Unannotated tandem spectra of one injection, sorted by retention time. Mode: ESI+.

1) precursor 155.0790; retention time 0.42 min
58.053 (3%) 70.053 (100%) 71.055 (8%) 82.052 (25%) 85.027 (3%) 98.049 (3%) 99.077 (5%) 127.072 (12%)
128.075 (4%) 138.045 (4%)

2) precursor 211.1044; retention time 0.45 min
70.055 (100%) 72.068 (35%) 86.048 (51%) 87.048 (54%) 97.062 (50%) 98.047 (34%) 111.030 (24%) 114.038 (18%)
138.895 (12%) 150.918 (20%) 165.853 (52%) 167.102 (18%) 194.067 (20%) 195.104 (48%) 197.029 (44%)

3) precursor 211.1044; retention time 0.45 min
55.046 (9%) 55.921 (12%) 68.035 (13%) 70.053 (100%) 84.947 (10%) 86.047 (78%) 87.051 (17%) 96.030 (12%)
98.048 (15%) 98.977 (10%) 111.027 (12%) 114.041 (54%) 122.081 (24%) 123.038 (22%) 123.060 (14%) 140.010 (25%)
142.031 (18%) 165.088 (7%) 167.100 (10%) 167.979 (8%) 168.038 (6%) 168.106 (11%) 178.076 (10%) 179.102 (17%)
185.126 (10%) 186.111 (19%) 196.081 (12%) 196.120 (6%)

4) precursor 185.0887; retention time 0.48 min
55.006 (9%) 55.044 (26%) 58.055 (38%) 67.044 (20%) 68.038 (100%) 69.046 (5%) 70.056 (5%) 72.035 (29%)
73.034 (23%) 75.009 (12%) 82.054 (11%) 84.067 (8%) 86.048 (65%) 91.013 (7%) 94.056 (23%) 95.047 (12%)
96.059 (11%) 97.000 (5%) 99.041 (10%) 100.062 (13%) 108.059 (8%) 111.079 (7%) 118.039 (7%) 118.058 (4%)
132.051 (4%) 133.034 (5%) 142.043 (7%) 158.044 (3%)

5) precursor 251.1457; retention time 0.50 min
84.944 (7%) 110.042 (12%) 142.925 (15%) 145.039 (16%) 166.046 (56%) 177.039 (11%) 178.117 (16%) 180.960 (15%)
181.086 (25%) 184.015 (3%) 187.971 (11%) 189.052 (13%) 206.120 (22%) 207.928 (14%) 208.978 (30%) 209.036 (10%)
209.991 (40%) 211.003 (100%) 211.182 (3%) 213.844 (10%) 222.092 (13%) 223.011 (16%) 223.140 (28%) 225.055 (15%)
225.974 (13%) 233.115 (7%) 234.101 (32%) 235.127 (8%)

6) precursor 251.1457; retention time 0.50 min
53.025 (27%) 56.040 (34%) 56.930 (60%) 67.966 (26%) 68.038 (14%) 70.052 (96%) 71.056 (14%) 81.030 (35%)
82.042 (63%) 83.049 (30%) 83.061 (20%) 93.030 (40%) 93.057 (39%) 98.046 (21%) 99.921 (12%) 104.096 (48%)
107.033 (31%) 107.047 (15%) 110.057 (100%) 110.080 (13%) 120.869 (26%) 121.024 (15%) 125.036 (29%) 128.992 (37%)
133.994 (15%) 184.057 (26%) 206.958 (16%) 208.981 (14%)

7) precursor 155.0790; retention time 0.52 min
55.006 (4%) 58.017 (4%) 70.052 (100%) 72.057 (2%) 82.053 (38%) 85.026 (15%) 99.077 (9%) 103.037 (4%)
110.047 (3%) 112.886 (4%) 123.969 (2%) 125.055 (3%) 127.071 (12%) 128.074 (5%)

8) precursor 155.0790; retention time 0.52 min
53.027 (7%) 55.029 (13%) 55.043 (2%) 58.015 (20%) 59.023 (4%) 68.039 (9%) 69.040 (3%) 70.052 (100%)
82.053 (30%) 85.025 (6%) 135.146 (3%)

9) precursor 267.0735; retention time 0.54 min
176.036 (13%) 186.070 (8%) 203.063 (100%) 204.058 (7%) 204.077 (12%) 205.080 (18%) 207.823 (5%) 219.142 (20%)
242.082 (16%) 252.046 (8%)

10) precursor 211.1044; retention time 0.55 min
58.055 (6%) 68.039 (39%) 70.054 (100%) 71.059 (6%) 72.070 (74%) 73.053 (5%) 82.047 (3%) 85.028 (5%)
85.958 (5%) 86.048 (84%) 87.051 (12%) 97.969 (3%) 98.048 (43%) 99.048 (5%) 114.041 (39%) 122.084 (27%)
129.056 (6%) 130.050 (2%) 139.109 (21%) 140.093 (20%) 141.085 (10%) 155.062 (6%) 157.121 (5%) 169.090 (3%)
170.054 (13%) 183.137 (3%) 185.112 (46%)

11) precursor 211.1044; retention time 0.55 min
55.042 (14%) 58.052 (11%) 59.065 (7%) 67.045 (5%) 68.038 (54%) 70.054 (100%) 71.027 (10%) 71.057 (5%)
72.069 (19%) 80.036 (7%) 81.029 (6%) 82.053 (5%) 84.030 (12%) 86.047 (26%) 96.069 (6%) 98.047 (24%)
110.081 (3%) 114.042 (14%) 119.045 (6%) 121.062 (5%) 122.086 (8%) 125.053 (4%) 126.030 (6%) 128.090 (4%)
133.036 (5%) 149.089 (4%) 157.058 (5%) 163.108 (4%)

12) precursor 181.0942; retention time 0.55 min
55.036 (17%) 70.054 (58%) 71.058 (11%) 80.037 (18%) 82.055 (9%) 84.032 (60%) 84.068 (9%) 95.044 (19%)
98.048 (11%) 99.042 (26%) 100.064 (12%) 101.056 (23%) 106.049 (14%) 110.079 (21%) 110.937 (13%) 121.047 (13%)
124.096 (12%) 125.058 (100%) 126.053 (17%) 127.073 (15%) 135.076 (28%) 136.046 (12%) 136.062 (19%) 138.082 (12%)
153.054 (11%) 153.088 (46%) 154.094 (11%) 155.098 (35%)

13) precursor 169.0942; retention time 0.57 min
68.039 (9%) 69.044 (5%) 70.053 (100%) 71.055 (2%) 72.031 (15%) 86.047 (9%) 94.013 (2%) 98.034 (5%)
98.047 (5%) 124.058 (4%) 126.028 (3%) 128.853 (3%) 139.026 (3%) 157.088 (3%)

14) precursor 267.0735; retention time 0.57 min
60.044 (14%) 66.998 (7%) 112.973 (3%) 118.968 (5%) 124.964 (26%) 141.981 (16%) 142.101 (21%) 147.031 (4%)
165.044 (21%) 176.039 (33%) 177.068 (23%) 178.067 (24%) 179.103 (6%) 183.016 (20%) 185.051 (8%) 193.105 (9%)
195.003 (12%) 203.063 (100%) 206.967 (22%) 211.132 (18%) 222.999 (32%) 225.010 (27%) 225.035 (13%) 227.093 (6%)
251.006 (25%) 252.033 (17%) 265.007 (11%)

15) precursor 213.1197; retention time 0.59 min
58.057 (15%) 68.038 (41%) 70.057 (23%) 72.072 (78%) 73.082 (15%) 81.035 (10%) 86.050 (100%) 94.049 (10%)
100.065 (45%) 101.066 (18%) 114.046 (18%) 114.082 (16%) 122.061 (29%) 122.085 (80%) 126.030 (12%) 137.095 (25%)
139.112 (33%) 143.070 (12%) 157.119 (17%) 158.128 (11%) 167.110 (21%) 170.055 (38%) 185.115 (58%) 186.115 (11%)
196.091 (9%) 197.083 (18%) 198.088 (13%) 209.179 (13%)

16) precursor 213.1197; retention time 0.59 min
55.046 (29%) 56.043 (4%) 57.070 (5%) 58.034 (5%) 58.056 (29%) 59.057 (6%) 59.921 (5%) 68.041 (100%)
69.045 (15%) 71.026 (5%) 72.070 (69%) 80.038 (6%) 83.049 (4%) 86.050 (25%) 95.046 (8%) 99.038 (10%)
100.065 (16%) 107.999 (5%) 113.028 (9%) 114.954 (5%) 117.043 (7%) 122.087 (5%) 131.045 (10%) 146.020 (7%)
151.044 (6%) 157.052 (9%) 170.059 (11%) 172.054 (7%)

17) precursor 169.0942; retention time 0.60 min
54.027 (12%) 56.041 (6%) 68.040 (4%) 70.057 (100%) 71.057 (8%) 72.036 (5%) 81.057 (18%) 84.037 (4%)
86.051 (24%) 97.065 (9%) 98.050 (21%) 99.055 (8%) 99.086 (6%) 113.098 (13%) 124.048 (9%) 124.904 (4%)
126.043 (13%) 127.035 (13%) 129.059 (3%) 130.059 (5%) 139.032 (4%) 139.073 (3%) 141.083 (6%) 142.883 (8%)
143.065 (2%) 152.062 (7%) 152.945 (5%) 153.060 (9%)

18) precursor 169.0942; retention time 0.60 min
56.040 (6%) 68.039 (3%) 69.049 (2%) 70.056 (100%) 71.058 (10%) 72.034 (25%) 73.037 (5%) 86.050 (11%)
87.086 (4%) 99.042 (6%) 107.047 (2%) 114.042 (7%) 126.027 (3%) 141.095 (3%) 149.058 (3%) 152.038 (2%)
157.048 (3%)

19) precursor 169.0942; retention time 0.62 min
58.057 (8%) 60.038 (9%) 61.005 (6%) 69.049 (7%) 70.059 (100%) 71.067 (6%) 72.038 (22%) 75.037 (12%)
83.944 (3%) 85.963 (4%) 86.056 (7%) 86.091 (11%) 96.072 (3%) 96.915 (4%) 98.052 (4%) 99.089 (4%)
106.022 (3%) 106.058 (8%) 109.070 (10%) 114.046 (9%) 124.064 (7%) 125.062 (5%) 129.053 (3%) 140.044 (4%)
141.057 (17%) 141.091 (10%) 141.125 (16%) 144.067 (3%)

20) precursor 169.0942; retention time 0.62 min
53.031 (5%) 54.026 (3%) 55.010 (3%) 55.926 (3%) 56.041 (5%) 68.042 (12%) 69.049 (4%) 70.058 (100%)
71.060 (8%) 72.037 (18%) 76.024 (3%) 78.035 (6%) 79.049 (2%) 80.039 (3%) 82.044 (3%) 86.009 (3%)
96.074 (4%) 112.018 (3%) 116.053 (5%)

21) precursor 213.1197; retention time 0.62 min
72.072 (100%) 86.055 (57%) 100.106 (14%) 101.062 (14%) 110.087 (13%) 114.044 (11%) 118.033 (5%) 122.089 (22%)
139.117 (9%) 143.033 (14%) 145.040 (15%) 149.031 (5%) 155.146 (15%) 155.875 (24%) 169.123 (45%) 170.853 (20%)
185.123 (64%) 186.084 (19%) 188.066 (5%) 195.062 (3%) 197.125 (9%) 198.057 (7%) 198.073 (13%)

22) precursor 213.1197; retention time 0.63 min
57.062 (26%) 58.058 (8%) 68.046 (10%) 72.073 (51%) 73.079 (13%) 84.953 (18%) 86.053 (100%) 87.057 (13%)
100.067 (21%) 107.063 (8%) 110.089 (8%) 113.053 (17%) 114.044 (14%) 118.029 (13%) 122.049 (13%) 122.089 (22%)
123.093 (10%) 133.993 (9%) 139.114 (23%) 140.909 (8%) 167.113 (12%) 168.093 (10%) 170.057 (9%) 170.131 (14%)
185.122 (28%) 186.128 (10%) 198.057 (47%) 213.116 (62%)

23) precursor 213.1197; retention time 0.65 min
59.062 (8%) 68.041 (10%) 72.072 (43%) 73.073 (7%) 74.049 (13%) 80.037 (8%) 83.043 (11%) 84.951 (10%)
86.050 (100%) 87.055 (9%) 94.058 (13%) 100.064 (17%) 110.084 (7%) 114.044 (16%) 115.026 (8%) 115.045 (11%)
122.086 (24%) 123.083 (9%) 139.116 (13%) 140.121 (8%) 143.051 (6%) 157.121 (11%) 167.104 (9%) 168.108 (6%)
170.056 (21%) 172.065 (7%) 185.120 (22%) 198.053 (34%)

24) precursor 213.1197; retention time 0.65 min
51.013 (13%) 55.008 (11%) 55.046 (64%) 58.057 (36%) 68.040 (61%) 69.049 (16%) 72.071 (79%) 82.056 (14%)
84.019 (19%) 84.033 (25%) 86.051 (100%) 87.051 (14%) 92.038 (20%) 96.914 (12%) 98.038 (16%) 110.081 (13%)
113.028 (16%) 114.047 (19%) 115.041 (13%) 118.033 (34%) 122.085 (11%) 123.092 (19%) 126.055 (10%) 127.030 (14%)
131.049 (10%) 146.061 (11%) 157.054 (23%) 170.059 (10%)

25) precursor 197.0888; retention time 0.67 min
55.010 (6%) 55.048 (2%) 58.058 (5%) 61.004 (5%) 69.062 (2%) 81.929 (5%) 84.037 (6%) 86.053 (22%)
86.085 (2%) 87.058 (6%) 87.093 (6%) 99.053 (4%) 113.060 (2%) 113.100 (3%) 114.044 (3%) 114.066 (3%)
115.047 (7%) 121.949 (2%) 130.049 (3%) 136.065 (3%) 138.059 (5%) 141.058 (100%) 142.060 (14%) 152.080 (10%)
169.047 (7%) 169.092 (11%) 170.094 (4%)

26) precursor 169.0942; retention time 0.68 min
54.028 (12%) 56.043 (9%) 57.062 (4%) 69.048 (4%) 70.059 (100%) 71.060 (17%) 72.041 (9%) 72.074 (10%)
72.088 (3%) 80.044 (8%) 85.033 (4%) 86.050 (31%) 88.944 (4%) 99.047 (17%) 100.069 (21%) 106.006 (9%)
114.048 (20%) 123.936 (15%) 125.061 (28%) 126.032 (18%) 127.086 (11%) 129.054 (10%) 140.048 (10%) 141.058 (8%)
141.090 (6%) 143.106 (7%) 152.063 (19%) 154.119 (5%)

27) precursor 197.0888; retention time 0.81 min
54.998 (4%) 55.991 (5%) 56.029 (4%) 58.045 (5%) 68.028 (16%) 79.028 (2%) 80.032 (5%) 84.021 (12%)
86.036 (50%) 95.033 (6%) 98.034 (5%) 106.037 (7%) 113.045 (18%) 114.033 (3%) 123.029 (11%) 141.040 (100%)
142.041 (9%) 151.060 (7%) 152.089 (2%) 169.030 (2%) 169.069 (19%) 179.057 (3%)

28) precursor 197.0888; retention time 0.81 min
54.015 (5%) 54.998 (13%) 55.994 (5%) 56.028 (7%) 58.043 (31%) 59.047 (5%) 68.027 (98%) 69.013 (3%)
69.031 (7%) 71.035 (6%) 82.043 (3%) 82.923 (3%) 84.024 (14%) 85.030 (2%) 85.049 (3%) 86.037 (100%)
87.039 (3%) 96.021 (6%) 107.047 (3%) 112.038 (2%) 114.030 (3%) 123.027 (4%) 141.042 (17%) 142.038 (3%)

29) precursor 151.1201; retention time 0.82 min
56.029 (25%) 56.923 (16%) 64.013 (13%) 66.979 (22%) 68.031 (36%) 69.030 (12%) 70.044 (62%) 80.031 (14%)
81.022 (27%) 81.048 (12%) 82.040 (38%) 83.026 (17%) 85.928 (17%) 91.001 (17%) 96.968 (24%) 97.050 (21%)
99.026 (13%) 109.054 (100%) 110.014 (26%) 110.058 (66%) 111.081 (11%) 123.065 (24%) 123.991 (19%) 126.048 (12%)
134.068 (17%) 135.043 (21%) 136.077 (43%) 137.013 (17%)

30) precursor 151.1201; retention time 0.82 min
54.020 (13%) 55.000 (21%) 58.042 (32%) 66.028 (12%) 67.031 (52%) 68.030 (22%) 69.030 (15%) 70.042 (67%)
78.023 (45%) 80.028 (15%) 82.043 (23%) 91.019 (27%) 91.034 (29%) 92.028 (28%) 94.002 (20%) 95.036 (92%)
96.041 (29%) 107.037 (30%) 108.055 (33%) 109.048 (57%) 110.058 (100%) 112.065 (28%) 121.052 (15%) 122.991 (26%)
125.079 (14%) 131.040 (26%) 135.064 (18%) 136.051 (16%)

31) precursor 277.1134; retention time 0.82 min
84.934 (13%) 86.040 (11%) 107.024 (10%) 121.036 (4%) 122.050 (21%) 125.095 (9%) 136.049 (100%) 140.044 (26%)
152.050 (10%) 160.016 (21%) 170.040 (7%) 183.940 (14%) 194.932 (20%) 197.068 (19%) 203.026 (11%) 203.981 (12%)
208.106 (6%) 219.976 (16%) 231.938 (15%) 235.933 (30%) 249.092 (16%) 249.992 (10%) 251.104 (11%) 260.061 (10%)
262.079 (22%) 263.112 (21%)

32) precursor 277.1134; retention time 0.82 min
84.935 (52%) 86.038 (61%) 99.068 (16%) 107.023 (37%) 122.048 (20%) 125.032 (21%) 127.024 (14%) 136.048 (100%)
139.974 (14%) 157.021 (18%) 171.051 (34%) 172.045 (14%) 182.958 (12%) 190.020 (19%) 197.063 (21%) 198.956 (20%)
200.035 (26%) 204.078 (20%) 220.962 (18%) 233.986 (20%) 235.050 (14%) 236.979 (39%) 241.063 (19%) 247.032 (13%)
248.105 (16%) 252.079 (17%) 260.073 (27%) 262.036 (24%)

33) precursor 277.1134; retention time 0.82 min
59.029 (11%) 60.057 (9%) 69.037 (14%) 72.934 (20%) 81.024 (13%) 82.041 (10%) 84.936 (21%) 86.038 (21%)
91.027 (20%) 107.024 (100%) 107.983 (7%) 108.026 (9%) 109.940 (12%) 119.043 (13%) 121.040 (10%) 122.019 (9%)
124.967 (15%) 125.967 (11%) 128.039 (10%) 130.042 (17%) 136.049 (25%) 152.050 (8%) 155.024 (11%) 158.013 (8%)
158.030 (10%) 162.073 (14%) 171.066 (8%) 243.064 (19%)

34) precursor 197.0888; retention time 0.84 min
56.031 (10%) 68.028 (30%) 69.053 (3%) 84.020 (14%) 86.038 (44%) 87.041 (30%) 91.030 (4%) 114.027 (11%)
114.064 (12%) 123.030 (4%) 141.039 (100%) 141.073 (10%) 141.150 (3%) 142.048 (25%) 143.039 (7%) 151.059 (5%)
169.027 (7%) 169.069 (16%) 169.108 (6%) 170.074 (9%)

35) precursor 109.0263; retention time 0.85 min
51.004 (4%) 53.019 (100%) 54.014 (3%) 54.021 (4%) 55.032 (8%) 55.913 (5%) 58.974 (14%) 65.016 (4%)
66.021 (4%) 67.031 (3%) 68.028 (3%) 78.011 (3%) 80.026 (5%) 81.010 (18%) 82.041 (10%) 93.050 (2%)

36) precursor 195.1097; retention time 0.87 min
70.055 (100%) 71.056 (3%) 84.032 (3%) 84.068 (2%) 86.050 (3%) 98.049 (56%) 99.050 (2%) 100.067 (2%)
101.058 (3%) 141.054 (3%) 141.090 (4%) 169.119 (2%)

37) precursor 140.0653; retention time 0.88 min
52.988 (15%) 55.045 (7%) 57.062 (5%) 68.038 (6%) 69.024 (4%) 71.036 (4%) 72.927 (3%) 79.028 (4%)
81.044 (10%) 84.072 (9%) 85.026 (11%) 85.065 (6%) 94.030 (3%) 96.066 (100%) 97.062 (5%) 98.048 (9%)
98.090 (2%) 99.041 (3%) 113.094 (4%) 114.096 (5%) 116.056 (7%) 118.041 (6%) 126.074 (4%)

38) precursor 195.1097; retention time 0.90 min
55.007 (4%) 57.057 (5%) 67.046 (3%) 68.041 (4%) 70.054 (100%) 71.063 (3%) 72.068 (5%) 82.050 (5%)
84.034 (9%) 85.028 (5%) 98.046 (34%) 99.050 (4%) 100.062 (13%) 110.054 (4%) 113.019 (4%) 113.061 (5%)
123.073 (4%) 124.097 (10%) 133.025 (3%) 141.063 (3%) 141.091 (12%) 151.104 (3%) 152.093 (5%) 154.061 (7%)
167.099 (3%) 169.117 (15%) 178.996 (3%) 180.098 (6%)

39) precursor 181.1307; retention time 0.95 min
59.053 (3%) 68.032 (92%) 69.034 (17%) 70.048 (21%) 71.048 (3%) 85.065 (4%) 86.077 (100%) 94.044 (8%)
96.023 (3%) 97.030 (4%) 97.058 (3%) 98.076 (5%) 108.041 (2%) 113.050 (8%) 124.093 (8%) 124.999 (8%)
125.051 (7%) 126.053 (4%) 134.075 (6%) 136.094 (2%) 137.083 (5%) 152.069 (2%) 153.117 (66%) 154.098 (7%)
154.118 (17%) 155.123 (3%) 163.096 (3%)

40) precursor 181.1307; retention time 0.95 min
68.032 (100%) 69.035 (12%) 70.047 (11%) 84.064 (3%) 86.078 (34%) 96.023 (10%) 124.091 (10%) 125.052 (6%)
126.110 (2%) 127.110 (5%) 139.059 (3%) 153.119 (2%) 155.046 (2%) 166.103 (3%) 167.029 (3%)

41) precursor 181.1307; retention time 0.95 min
51.005 (8%) 55.035 (3%) 67.037 (6%) 68.031 (100%) 69.038 (19%) 69.051 (10%) 70.046 (15%) 79.033 (8%)
80.036 (5%) 92.033 (8%) 108.058 (10%) 109.054 (6%) 110.026 (3%) 115.030 (6%) 122.038 (5%) 125.049 (6%)
139.092 (3%) 140.025 (7%) 149.082 (7%) 151.068 (3%) 156.047 (2%)

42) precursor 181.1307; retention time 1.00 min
50.996 (23%) 51.993 (6%) 53.015 (2%) 54.006 (10%) 67.027 (8%) 68.022 (34%) 70.036 (100%) 71.038 (23%)
73.925 (7%) 77.010 (5%) 78.002 (6%) 79.023 (4%) 80.016 (24%) 82.033 (6%) 83.029 (2%) 91.021 (9%)
93.031 (15%) 94.019 (9%) 95.025 (7%) 120.050 (9%) 122.046 (5%) 127.016 (7%) 129.019 (13%) 132.046 (12%)
137.034 (11%) 147.053 (9%) 154.027 (29%)

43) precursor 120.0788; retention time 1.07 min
49.988 (9%) 50.997 (67%) 52.000 (9%) 62.993 (3%) 65.011 (17%) 77.009 (100%) 78.013 (8%) 91.022 (17%)
92.028 (2%) 102.015 (4%) 103.023 (3%) 117.026 (4%)

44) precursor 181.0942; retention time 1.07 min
84.012 (100%) 125.034 (73%) 154.032 (55%) 154.107 (27%) 161.055 (29%)

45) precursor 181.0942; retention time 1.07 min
51.001 (4%) 68.020 (9%) 70.035 (74%) 84.014 (21%) 125.036 (100%) 127.017 (49%) 128.016 (12%) 150.938 (12%)
153.020 (11%) 153.073 (13%) 154.030 (82%) 154.074 (10%) 155.030 (32%)

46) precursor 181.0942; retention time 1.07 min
50.997 (5%) 53.011 (11%) 56.025 (3%) 70.036 (100%) 71.031 (5%) 77.008 (6%) 94.038 (15%) 101.003 (14%)
111.021 (12%) 125.037 (6%) 126.010 (8%) 127.019 (11%) 128.015 (3%) 129.016 (11%) 140.014 (3%) 153.020 (12%)

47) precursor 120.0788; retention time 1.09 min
54.006 (3%) 77.008 (61%) 78.014 (7%) 91.024 (15%) 93.024 (3%) 93.038 (6%) 103.022 (100%) 104.025 (9%)

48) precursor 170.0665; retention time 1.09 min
58.016 (29%) 58.037 (7%) 68.023 (18%) 69.029 (52%) 84.049 (8%) 85.012 (9%) 86.029 (100%) 98.016 (14%)
115.032 (7%) 124.027 (6%) 126.006 (21%) 141.029 (9%) 142.047 (4%) 145.038 (6%) 146.026 (5%) 152.022 (9%)
153.054 (4%) 154.045 (16%)

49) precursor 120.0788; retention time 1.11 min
49.991 (5%) 50.996 (99%) 52.000 (5%) 62.952 (3%) 65.011 (26%) 77.009 (100%) 78.016 (2%) 91.022 (18%)
92.026 (7%) 117.020 (7%) 118.034 (10%)

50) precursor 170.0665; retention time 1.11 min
54.004 (9%) 55.028 (6%) 56.030 (18%) 56.992 (24%) 58.001 (5%) 58.012 (8%) 59.041 (6%) 68.019 (17%)
69.028 (11%) 70.040 (5%) 71.005 (5%) 83.040 (6%) 86.029 (100%) 87.030 (15%) 98.013 (24%) 112.000 (5%)
112.999 (8%) 115.018 (6%) 116.017 (7%) 117.020 (6%) 117.037 (14%) 123.997 (9%) 126.009 (22%) 126.093 (5%)
144.007 (7%) 152.072 (4%) 155.041 (6%) 158.047 (5%)

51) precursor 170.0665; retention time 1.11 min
55.026 (32%) 57.042 (37%) 58.038 (38%) 68.022 (100%) 68.102 (6%) 68.889 (2%) 68.994 (21%) 69.026 (15%)
78.002 (31%) 85.010 (23%) 86.030 (38%) 87.030 (7%) 89.009 (8%) 92.016 (21%) 96.001 (42%) 97.007 (14%)
98.015 (12%) 101.005 (17%) 102.010 (29%) 114.007 (25%) 115.018 (18%) 116.021 (18%) 140.013 (14%) 156.044 (12%)
157.033 (18%)

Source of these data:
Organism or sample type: Antarctic bacteria
Acquired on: Agilent QTOF
Study: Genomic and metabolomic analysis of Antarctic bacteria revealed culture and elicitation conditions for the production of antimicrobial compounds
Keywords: Metabolome, Antarctic, Bacteria
